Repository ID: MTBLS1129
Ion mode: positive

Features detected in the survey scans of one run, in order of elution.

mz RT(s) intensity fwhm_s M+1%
101.950 271 1.1e4 42 -
151.035 271 8.5e3 79 -
273.958 271 8.0e3 2 -
141.958 271 5.1e3 28 -
255.945 272 1.4e4 56 -
236.999 272 6.1e3 5 -
557.220 274 8.4e3 3 28
360.270 275 6.8e3 3 30
208.943 277 6.6e3 149 -
316.247 277 5.0e3 3 -
272.936 277 8.2e3 4 -
367.134 277 6.2e3 3 -
250.177 278 1.5e4 7 14
272.933 278 8.2e3 2 -
218.151 280 5.9e3 43 -
272.936 280 8.6e3 3 -
142.976 281 3.6e4 235 -
130.967 281 2.9e4 113 -
237.002 281 5.9e3 5 -
271.188 282 1.2e4 3 -
247.176 283 5.2e3 3 -
583.252 284 5.8e3 2 -
292.150 285 1.7e4 3 17
156.041 285 1.1e4 217 -
165.046 286 6.4e3 108 20
236.999 286 6.1e3 21 -
82.014 286 6.4e3 127 -
177.953 286 5.0e3 21 -
272.933 287 8.6e3 9 -
126.990 288 4.9e3 10 -
353.157 290 6.5e3 2 -
184.002 291 1.4e4 228 -
126.991 291 5.0e3 11 -
309.130 292 1.5e4 3 14
139.018 292 6.7e3 125 -
365.274 292 5.5e3 3 -
299.182 294 3.3e4 3 14
414.299 294 1.8e4 3 29
288.291 296 6.3e3 5 -
291.270 297 1.4e4 2 -
760.587 298 6.1e3 6 -
344.217 298 5.2e3 2 -
288.287 299 1.0e4 3 20
760.580 299 6.4e3 16 -
232.927 299 7.4e3 6 -
245.080 299 6.7e3 2 -
385.306 299 5.5e3 2 28
245.077 299 5.4e3 4 -
88.952 301 2.5e4 2 -
188.919 301 1.4e4 2 -
231.908 301 1.0e4 39 -
280.100 301 9.8e3 2 -
273.955 301 6.6e3 8 -
100.111 301 5.1e3 2 -
414.299 301 1.1e4 3 29
255.945 301 1.5e4 56 -
158.961 301 1.1e4 164 -
272.257 302 9.8e3 3 -
272.933 302 8.6e3 10 -
254.246 302 6.0e3 3 -
215.093 303 5.2e3 53 -
289.292 305 6.8e3 3 -
244.264 306 5.7e3 3 -
320.103 306 6.1e3 3 -
537.204 307 2.3e4 3 22
535.204 307 2.0e4 3 25
318.105 307 1.2e4 3 -
236.999 308 5.5e3 9 -
115.962 309 5.5e3 66 -
214.252 309 2.3e4 3 -
177.954 310 5.1e3 59 -
348.989 310 7.2e3 4 -
368.277 310 6.7e3 3 -
231.904 311 6.7e3 2 -
350.988 311 6.4e3 3 -
388.305 311 1.2e4 3 22
256.299 311 6.9e3 3 -
237.002 312 5.4e3 2 -
419.241 312 5.0e3 3 -
288.291 312 4.9e3 3 -
230.246 313 2.7e4 3 -
272.933 313 7.8e3 2 -
344.281 313 2.6e4 2 18
236.999 313 5.4e3 6 -
185.114 314 7.3e3 109 -
272.936 315 8.2e3 7 -
839.458 316 8.9e3 3 -
839.860 316 6.1e3 3 -
839.466 317 1.0e4 3 -
839.263 317 7.5e3 3 23
847.052 317 6.7e3 3 -
238.216 317 6.4e3 3 -
839.660 317 8.5e3 3 -
847.252 317 5.5e3 3 -
846.848 317 5.0e3 3 -
231.907 317 6.8e3 7 -
174.127 319 2.1e4 3 14
298.274 319 2.0e4 3 19
320.255 319 1.1e4 3 25
324.234 320 1.7e4 3 23
236.999 320 5.4e3 9 -
218.151 321 5.5e3 38 -
272.933 321 8.3e3 18 -
232.927 324 7.2e3 26 -
415.212 325 7.6e3 4 24
437.193 325 2.3e4 3 25
414.320 325 1.2e4 3 27
453.167 325 7.0e3 4 24
371.298 325 5.0e3 2 -
429.369 326 2.2e4 2 25
268.264 326 2.2e4 3 18
346.198 327 1.9e4 3 17
760.587 327 7.3e3 3 -
238.109 327 2.9e4 3 28
521.216 327 5.2e3 3 31
238.112 327 3.5e4 3 23
459.465 327 3.4e4 3 4
159.075 327 9.0e3 3 -
307.127 327 8.7e3 3 18
230.122 327 5.8e3 3 36
325.138 328 8.4e3 3 18
231.904 329 6.0e3 3 -
337.235 329 5.4e3 5 18
293.206 330 7.1e3 3 -
468.310 330 9.8e3 3 23
457.230 330 7.7e3 3 28
298.043 331 3.2e4 1 -
88.952 331 2.2e4 1 -
241.979 331 1.7e4 3 -
316.054 331 1.2e4 2 -
318.878 331 1.2e4 1 -
231.907 331 7.8e3 8 -
273.955 331 6.1e3 2 -
100.112 331 5.6e3 1 -
167.013 331 1.7e4 124 -
255.942 331 1.3e4 4 -
539.208 331 1.1e4 3 27
318.301 332 2.5e4 3 19
531.265 332 9.1e3 3 24
272.200 333 1.6e4 3 18
459.377 333 7.0e3 3 31
239.966 334 9.1e3 148 -
126.990 335 5.0e3 16 -
440.337 335 8.6e3 3 28
455.383 335 9.0e3 3 28
426.259 336 7.1e3 3 -
382.316 337 1.4e4 3 19
175.133 337 7.8e3 3 -
552.261 337 6.5e3 3 29
262.637 337 4.9e3 3 -
253.633 338 2.6e4 3 -
490.289 338 1.1e4 3 25
104.106 338 2.9e4 3 5
396.310 338 9.0e3 3 29
263.201 338 1.8e4 3 -
452.276 340 9.6e3 3 23
311.258 340 5.9e3 3 21
328.320 340 6.0e3 3 27
311.254 340 5.3e3 2 23
350.254 340 5.2e3 5 32
518.322 341 1.2e4 3 27
542.324 341 5.8e3 3 36
229.269 341 5.5e3 3 -
266.638 341 1.1e4 4 28
112.978 343 1.5e4 173 -
252.269 343 3.2e4 3 18
282.583 343 3.1e4 2 -
264.268 343 2.3e4 3 -
266.284 343 2.2e4 2 -
306.297 343 6.5e3 3 24
384.240 344 9.0e3 2 -
149.059 345 1.1e4 3 -
255.945 345 1.2e4 34 -
328.320 345 5.9e3 3 23
255.942 345 1.1e4 3 -
134.117 346 5.7e3 125 -
490.222 346 1.2e4 3 23
242.285 347 1.8e4 3 17
447.183 347 1.6e4 3 17
245.615 347 1.5e4 3 25
474.257 347 1.2e4 3 23
311.257 347 9.1e3 3 20
434.266 347 8.8e3 3 22
374.320 347 6.0e3 5 -
308.616 348 1.2e4 3 37
267.648 348 6.0e3 4 -
476.315 348 5.0e3 4 38
494.550 348 3.2e4 3 6
578.274 348 2.4e4 3 30
258.653 348 9.4e3 4 43
595.266 348 7.8e3 3 27
275.644 348 6.7e3 4 -
300.626 349 5.7e3 3 25
304.299 349 1.5e4 3 22
482.324 350 6.1e3 3 -
255.193 350 2.1e4 3 -
277.236 351 7.8e3 4 -
322.295 351 6.0e3 3 -
236.999 351 5.0e3 10 -
256.299 351 5.4e3 4 -
343.245 352 2.3e4 3 21
321.263 352 1.5e4 2 -
284.295 352 1.6e4 3 -
511.157 352 1.5e4 3 27
527.130 352 1.0e4 3 24
478.293 353 2.0e4 3 25
415.351 353 1.1e4 3 23
337.274 353 1.1e4 3 24
361.272 354 1.1e4 5 30
279.647 354 2.9e4 4 28
502.292 354 2.1e4 3 25
280.146 354 8.7e3 3 -
542.321 355 1.4e4 3 25
604.293 355 6.0e3 3 36
291.646 355 1.3e4 3 34
231.907 355 5.7e3 8 -
566.323 356 5.0e3 3 -
260.638 357 1.2e4 3 -
369.351 358 1.2e4 86 -
635.250 359 5.3e3 7 -
303.648 359 1.9e4 3 29
259.124 359 5.0e3 4 -
473.197 360 2.6e4 3 20
516.238 360 1.6e4 3 22
579.291 360 7.2e3 6 28
540.237 360 6.7e3 3 -
500.274 360 2.0e4 3 25
337.274 360 1.6e4 4 -
479.186 360 1.4e4 4 -
590.320 360 1.3e4 3 -
460.280 360 1.1e4 3 26
497.197 360 1.1e4 3 26
457.398 360 1.0e4 3 26
524.273 360 9.8e3 3 21
455.186 360 8.1e3 3 22
478.514 360 7.2e3 2 -
603.292 360 3.3e4 5 -
361.271 360 1.0e4 4 -
518.288 360 5.7e3 3 -
188.920 361 1.3e4 1 -
231.908 361 9.4e3 13 -
273.955 361 6.5e3 1 -
77.038 361 5.4e3 2 -
659.249 361 1.8e4 6 -
330.128 361 1.8e4 5 32
643.281 361 1.7e4 5 29
582.299 361 5.7e3 2 -
520.752 361 3.1e4 3 13
321.624 361 2.4e4 3 37
271.660 361 2.4e4 3 44
539.313 361 2.0e4 3 60
558.294 361 1.6e4 3 30
483.247 361 1.6e4 3 -
544.577 361 1.5e4 2 -
628.292 361 1.5e4 3 28
459.355 361 1.3e4 3 -
520.873 361 1.3e4 2 40
627.296 361 1.3e4 3 -
551.314 361 1.2e4 2 57
542.558 361 1.1e4 2 -
333.624 361 6.6e3 3 38
589.795 361 5.2e3 3 25
319.194 361 5.2e3 4 21
621.289 362 1.9e4 4 -
313.636 362 9.7e3 3 -
283.657 362 7.7e3 3 -
177.955 362 5.4e3 13 -
327.076 362 5.4e3 3 -
472.342 363 6.9e3 3 32
436.282 363 1.2e4 4 -
386.329 365 8.9e3 3 -
81.521 366 2.1e4 134 -
386.324 366 8.7e3 3 28
466.292 366 1.6e4 3 21
235.169 367 1.8e4 3 19
530.320 368 5.1e3 3 26
273.650 368 1.1e4 3 -
528.308 368 9.1e3 3 24
286.310 369 1.6e4 3 19
313.274 369 3.2e4 3 19
246.623 369 9.0e3 3 26
476.273 369 6.5e3 3 28
570.354 369 1.9e4 3 27
61.008 369 7.6e3 126 -
546.353 369 6.3e3 3 29
304.655 369 5.9e3 3 38
279.233 370 3.1e4 4 -
280.232 370 5.3e3 1 -
462.298 370 2.6e4 3 21
580.292 370 3.1e4 3 28
184.073 370 1.8e4 3 -
309.624 370 1.6e4 3 30
240.099 370 9.2e3 3 -
276.654 370 9.0e3 3 26
597.282 370 8.7e3 3 32
336.221 370 6.7e3 3 -
534.295 370 6.6e3 3 -
301.634 370 5.7e3 3 39
268.656 371 7.6e3 3 -
515.311 371 5.6e3 2 62
257.210 372 7.4e3 3 -
359.174 372 6.2e3 1 -
356.352 373 3.3e4 3 23
332.331 373 1.2e4 3 20
412.341 373 5.0e3 3 -
272.936 373 6.4e3 4 -
184.002 374 9.4e3 4 -
398.326 374 6.3e3 4 32
478.321 374 2.5e4 3 30
303.232 375 2.0e4 3 22
504.308 375 1.4e4 3 25
231.910 375 4.9e3 3 -
796.538 375 1.2e4 3 41
340.656 375 5.6e3 4 -
642.360 375 1.7e4 4 30
292.653 375 1.6e4 3 36
600.349 376 9.6e3 3 30
757.469 376 1.1e4 4 -
291.254 376 3.1e4 3 21
336.310 376 2.2e4 3 18
568.337 376 1.7e4 2 26
538.243 376 1.1e4 3 32
151.096 376 8.8e3 3 -
329.208 376 6.3e3 3 -
555.232 376 6.0e3 2 -
335.278 377 3.1e4 3 -
255.628 377 1.7e4 2 19
473.268 377 1.6e4 3 45
490.224 377 1.1e4 3 26
365.133 377 6.6e3 3 -
380.336 377 6.5e3 3 -
375.204 377 5.3e3 4 -
555.238 377 5.2e3 3 -
510.217 377 5.2e3 2 -
713.442 377 2.8e4 3 33
454.679 377 1.3e4 2 -
282.277 377 8.5e3 3 21
433.229 377 7.9e3 3 -
472.216 377 7.2e3 3 -
945.521 377 5.8e3 3 49
603.298 377 2.4e4 6 23
450.357 377 1.1e4 3 29
259.147 377 8.1e3 4 -
105.110 377 5.5e3 8 -
619.263 377 5.2e3 5 -
486.300 378 1.6e4 2 58
513.263 378 1.6e4 3 44
505.275 378 6.4e3 2 54
474.748 378 4.9e3 3 31
987.567 378 2.6e4 3 45
486.798 378 9.3e3 2 59
647.436 378 8.2e3 4 -
752.941 378 6.1e3 2 42
366.336 378 5.6e3 3 -
993.122 378 5.5e3 2 41
472.768 378 5.2e3 3 -
971.593 378 4.9e3 3 60
482.737 378 9.7e3 3 43
595.258 378 5.2e3 4 -
280.174 379 3.1e4 3 -
259.661 379 2.2e4 2 42
269.647 379 1.8e4 4 26
301.634 379 1.8e4 5 40
177.957 379 1.5e4 5 -
500.846 379 1.4e4 2 -
525.297 379 1.1e4 3 39
503.290 379 9.1e3 4 -
297.151 379 8.3e3 4 -
602.273 379 7.8e3 5 -
342.336 379 7.3e3 3 24
522.798 379 6.9e3 3 31
788.981 379 6.6e3 3 109
557.288 379 6.1e3 4 -
566.299 379 6.1e3 4 -
260.658 379 5.4e3 3 -
997.673 379 5.4e3 3 -
291.617 379 5.4e3 3 -
356.529 379 3.2e4 3 58
765.980 379 3.2e4 3 95
496.973 379 3.1e4 2 -
524.299 379 2.5e4 3 33
498.109 379 2.4e4 1 -
267.943 379 2.3e4 3 -
499.206 379 1.8e4 2 -
754.989 379 1.8e4 3 88
289.177 379 1.7e4 4 39
515.545 379 1.7e4 2 -
797.478 379 1.4e4 3 81
500.688 379 1.4e4 2 -
258.643 379 1.2e4 4 -
374.189 379 1.1e4 4 39
565.782 379 1.1e4 3 19
277.665 379 1.0e4 3 -
534.789 379 9.7e3 3 30
351.201 379 9.6e3 3 64
603.409 379 9.3e3 4 -
517.313 379 7.3e3 3 39
148.533 379 5.8e3 3 -
268.318 379 5.5e3 4 -
543.274 379 5.4e3 3 61
